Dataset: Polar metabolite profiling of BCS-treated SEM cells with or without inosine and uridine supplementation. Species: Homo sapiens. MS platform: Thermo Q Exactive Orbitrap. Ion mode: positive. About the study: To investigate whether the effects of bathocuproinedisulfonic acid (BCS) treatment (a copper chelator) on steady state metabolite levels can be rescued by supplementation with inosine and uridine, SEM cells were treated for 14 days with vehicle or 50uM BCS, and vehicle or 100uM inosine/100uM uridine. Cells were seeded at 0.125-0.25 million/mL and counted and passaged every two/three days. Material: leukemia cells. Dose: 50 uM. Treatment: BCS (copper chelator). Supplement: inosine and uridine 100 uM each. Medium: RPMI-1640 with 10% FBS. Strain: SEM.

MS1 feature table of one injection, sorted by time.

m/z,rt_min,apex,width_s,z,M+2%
305.268,12.56,5.2e4,71,-,-
221.003,12.56,4.4e4,61,-,-
75.100,12.56,4.0e4,22,-,-
545.966,12.58,2.3e5,30,1,-
520.105,12.58,1.0e5,19,-,-
567.947,12.58,4.3e4,24,-,-
933.557,12.60,7.3e4,8,-,-
432.280,12.60,3.8e4,37,-,-
525.001,12.62,1.1e5,28,1,-
234.061,12.62,4.6e4,38,-,-
256.227,12.62,4.2e4,75,-,-
161.128,12.64,5.7e5,28,-,-
144.102,12.64,2.3e5,30,-,-
933.667,12.64,1.0e5,18,-,-
154.086,12.68,4.0e4,94,-,-
386.995,12.70,1.4e5,18,-,-
371.021,12.72,8.3e5,18,1,-
331.029,12.72,2.6e5,18,-,-
586.105,12.72,4.4e4,44,-,-
490.971,12.74,7.3e4,18,-,-
348.055,12.74,6.6e4,19,-,-
393.003,12.76,1.5e5,19,-,-
988.823,12.76,5.1e4,24,-,-
435.219,12.76,4.2e4,110,-,-
174.112,12.76,3.9e4,40,-,-
162.132,12.78,4.3e4,22,-,-
988.587,12.80,1.5e5,11,-,-
988.765,12.80,1.3e5,10,-,-
172.982,12.86,6.7e4,25,-,-
216.632,12.88,4.0e4,20,-,-
110.071,12.90,1.6e5,125,-,-
617.696,12.90,6.4e4,22,-,-
188.176,12.94,5.3e5,130,-,-
621.568,12.94,1.4e5,22,-,-
234.982,12.96,1.0e5,17,-,-
338.071,12.96,6.9e4,20,-,-
343.027,12.96,5.5e4,22,-,-
712.219,12.98,4.0e4,11,-,-
256.964,12.98,3.9e4,8,-,-
377.011,13.00,7.4e4,25,-,-
